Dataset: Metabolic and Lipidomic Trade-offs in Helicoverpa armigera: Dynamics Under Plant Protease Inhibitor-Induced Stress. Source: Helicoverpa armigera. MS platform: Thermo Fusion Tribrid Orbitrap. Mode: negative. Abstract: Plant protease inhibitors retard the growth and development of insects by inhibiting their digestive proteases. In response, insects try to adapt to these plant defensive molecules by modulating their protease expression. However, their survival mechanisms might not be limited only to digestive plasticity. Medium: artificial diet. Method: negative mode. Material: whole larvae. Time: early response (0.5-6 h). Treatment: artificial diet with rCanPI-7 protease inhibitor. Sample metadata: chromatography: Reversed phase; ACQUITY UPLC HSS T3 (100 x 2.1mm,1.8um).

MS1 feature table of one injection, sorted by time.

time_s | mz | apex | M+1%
191 | 445.2595 | 3.2e4 | 36
191 | 387.2303 | 2.9e4 | -
191 | 383.2781 | 2.3e4 | -
191 | 397.2595 | 2.3e4 | -
191 | 301.1659 | 1.4e4 | -
191 | 260.8736 | 1.2e4 | -
191 | 446.0887 | 1.1e4 | -
191 | 323.2591 | 9.8e3 | -
191 | 436.0598 | 8.9e3 | -
191 | 421.2806 | 8.9e3 | -
191 | 538.3154 | 8.9e3 | -
193 | 619.3197 | 6.0e4 | 32
193 | 764.2923 | 4.8e4 | -
193 | 906.2841 | 2.6e4 | -
193 | 972.6287 | 2.4e4 | -
193 | 839.3000 | 2.1e4 | -
193 | 625.3096 | 1.9e4 | -
193 | 748.3141 | 1.4e4 | -
193 | 693.2966 | 1.3e4 | -
193 | 1065.6149 | 1.2e4 | -
193 | 686.3064 | 1.1e4 | -
193 | 449.2680 | 1.1e4 | -
193 | 1108.5927 | 1.0e4 | -
193 | 1197.6546 | 9.7e3 | -
193 | 928.6408 | 9.0e3 | -
195 | 997.6275 | 2.6e4 | 45
195 | 1129.6669 | 2.5e4 | 54
197 | 904.6404 | 7.1e4 | 62
197 | 1157.6890 | 3.8e4 | 17
197 | 650.3084 | 3.6e4 | 29
197 | 566.3894 | 3.1e4 | -
197 | 618.3198 | 2.0e4 | -
197 | 680.3261 | 1.8e4 | -
197 | 1077.6677 | 1.7e4 | -
197 | 1085.6795 | 1.3e4 | 45
197 | 780.2645 | 1.1e4 | -
198 | 583.3370 | 2.4e4 | 53
200 | 696.3051 | 7.0e4 | 33
200 | 862.5935 | 3.8e4 | 52
200 | 380.2809 | 2.5e4 | 33
200 | 1137.6240 | 1.3e4 | -
200 | 1129.6005 | 1.3e4 | 54
200 | 1109.6031 | 1.1e4 | -
200 | 1156.6863 | 9.0e4 | -
200 | 567.3737 | 4.4e4 | -
200 | 479.2750 | 3.4e4 | -
200 | 479.3159 | 3.2e4 | -
200 | 601.3378 | 2.7e4 | -
200 | 442.2967 | 2.5e4 | 28
200 | 931.5813 | 2.1e4 | 47
200 | 1041.6154 | 1.7e4 | 59
200 | 580.3260 | 1.6e4 | -
200 | 596.3580 | 1.4e4 | -
200 | 955.5797 | 1.3e4 | -
200 | 624.2234 | 1.2e4 | -
200 | 610.3745 | 1.2e4 | -
200 | 608.3570 | 1.0e4 | -
200 | 615.3525 | 1.0e4 | -
200 | 1078.6698 | 1.0e4 | -
200 | 711.2698 | 9.9e3 | -
200 | 613.3490 | 9.6e3 | -
200 | 651.3383 | 9.1e3 | -
202 | 562.3663 | 1.8e4 | -
202 | 570.3726 | 1.7e4 | -
202 | 481.4168 | 1.5e4 | -
202 | 475.2037 | 1.4e4 | -
202 | 1057.6015 | 1.3e4 | -
204 | 590.3217 | 6.2e4 | 41
204 | 562.2570 | 1.9e4 | -
204 | 712.2771 | 1.7e4 | -
204 | 574.3252 | 1.2e4 | -
204 | 333.2204 | 1.2e4 | -
204 | 717.4223 | 1.0e4 | -
206 | 1135.6174 | 7.6e4 | 58
206 | 979.5782 | 7.4e4 | 50
206 | 1069.6367 | 2.5e4 | 26
206 | 576.2717 | 1.2e4 | -
206 | 578.2182 | 1.1e4 | -
207 | 299.2591 | 9.0e4 | -
207 | 281.2484 | 7.9e4 | 21
207 | 624.3053 | 5.7e4 | -
207 | 608.2522 | 4.2e4 | 28
207 | 1047.5655 | 3.1e4 | 44
207 | 637.4319 | 2.8e4 | -
207 | 704.3275 | 2.0e4 | -
207 | 478.3319 | 1.7e4 | -
207 | 598.2542 | 1.2e4 | -
207 | 618.3073 | 1.1e4 | -
207 | 660.2618 | 1.1e4 | -
209 | 623.4535 | 1.9e4 | -
209 | 1115.5526 | 1.4e4 | -
209 | 537.2563 | 1.2e4 | -
209 | 424.3431 | 1.2e4 | -
209 | 428.2836 | 1.1e4 | -
211 | 480.3078 | 6.3e4 | 32
211 | 325.2748 | 5.5e4 | 29
211 | 1066.6302 | 1.6e4 | -
211 | 488.3592 | 1.5e4 | -
211 | 327.2541 | 1.3e4 | -
213 | 888.6089 | 7.5e4 | 53
213 | 819.6217 | 2.2e4 | 53
213 | 467.2654 | 2.0e4 | 31
213 | 607.2531 | 1.4e4 | -
213 | 538.3347 | 1.4e4 | -
213 | 554.2307 | 1.3e4 | -
214 | 545.2824 | 7.5e4 | -
214 | 930.6556 | 7.3e4 | 60
214 | 445.2836 | 2.9e4 | 36
214 | 998.6432 | 2.4e4 | -
214 | 521.3346 | 2.1e4 | -
214 | 630.2430 | 1.6e4 | 36
214 | 539.2652 | 1.5e4 | -
216 | 613.2693 | 3.7e4 | -
216 | 962.5765 | 3.5e4 | 57
216 | 681.2575 | 1.9e4 | -
216 | 978.5779 | 1.7e4 | -
216 | 409.3279 | 1.2e4 | -
216 | 472.3035 | 1.2e4 | -
216 | 677.2422 | 1.0e4 | -
217 | 910.5910 | 2.9e4 | 54
217 | 473.2829 | 2.8e4 | 36
217 | 300.2625 | 1.8e4 | -
217 | 669.4007 | 1.5e4 | -
217 | 494.2842 | 1.1e4 | -
219 | 342.2648 | 3.9e4 | 36
219 | 459.2962 | 3.2e4 | -
219 | 479.2797 | 1.5e4 | -
219 | 772.3152 | 1.3e4 | -
219 | 563.2726 | 1.2e4 | -
219 | 833.2829 | 1.1e4 | -
219 | 638.4353 | 1.1e4 | -
219 | 570.3711 | 8.9e3 | -
221 | 744.2271 | 2.5e4 | 33
221 | 749.2443 | 1.1e4 | -
221 | 1134.6178 | 1.0e4 | -
223 | 478.3145 | 4.6e4 | -
223 | 676.2394 | 3.1e4 | -
223 | 537.3286 | 2.4e4 | -
223 | 765.2951 | 1.6e4 | -
223 | 535.2537 | 1.0e4 | -
223 | 1183.5401 | 9.6e3 | 93
224 | 838.2962 | 6.0e4 | 42
224 | 536.2526 | 3.7e4 | -
224 | 692.2926 | 3.3e4 | -
224 | 504.3095 | 3.3e4 | 30
224 | 374.2910 | 2.8e4 | 26
224 | 832.2797 | 2.8e4 | -
224 | 760.2801 | 2.2e4 | 48
224 | 718.2957 | 2.2e4 | -
224 | 900.2667 | 1.8e4 | 40
224 | 968.2541 | 1.4e4 | -
224 | 907.2865 | 1.3e4 | -
224 | 626.3021 | 1.3e4 | 36
224 | 854.2702 | 1.1e4 | -
226 | 604.2399 | 2.8e4 | 27
226 | 660.3496 | 1.6e4 | -
226 | 538.2498 | 1.2e4 | -
226 | 417.2854 | 1.1e4 | -
226 | 651.3248 | 9.0e3 | -
228 | 672.2271 | 2.3e4 | 25
228 | 812.2146 | 2.1e4 | -
228 | 364.2623 | 1.8e4 | -
228 | 625.3357 | 1.5e4 | 37
228 | 734.4121 | 1.4e4 | -
228 | 828.2675 | 1.3e4 | 44
228 | 504.4057 | 1.3e4 | -
228 | 698.2304 | 1.3e4 | -
228 | 832.4019 | 9.5e3 | -
230 | 358.2516 | 7.2e4 | 23
230 | 717.4221 | 6.5e4 | 46
230 | 750.2438 | 6.1e4 | 34
230 | 707.3932 | 4.6e4 | 45
230 | 906.2835 | 3.4e4 | -
230 | 671.4168 | 3.3e4 | 41
230 | 886.2185 | 2.4e4 | -
230 | 581.3150 | 1.8e4 | 50
230 | 426.1715 | 1.7e4 | -
230 | 831.3990 | 1.1e4 | -
230 | 766.2179 | 9.4e3 | -
230 | 385.2706 | 9.0e3 | -
232 | 599.3201 | 8.8e4 | 30
232 | 818.2314 | 3.7e4 | 34
232 | 442.1662 | 2.7e4 | -
232 | 622.3325 | 2.3e4 | 29
232 | 257.2121 | 1.9e4 | -
232 | 690.3209 | 1.5e4 | -
232 | 1042.2580 | 1.3e4 | -
232 | 896.2548 | 1.3e4 | 31
232 | 808.2026 | 1.0e4 | -
232 | 964.2418 | 9.4e3 | -
233 | 401.0862 | 2.3e4 | -
233 | 974.2704 | 2.1e4 | 47
233 | 740.2150 | 1.4e4 | 56
233 | 880.2021 | 1.4e4 | -
233 | 268.7789 | 1.3e4 | -
233 | 954.2059 | 1.1e4 | 47
235 | 525.3347 | 8.4e4 | 36
235 | 350.2697 | 4.2e4 | 25
235 | 329.0466 | 2.8e4 | -
235 | 397.1684 | 1.6e4 | -
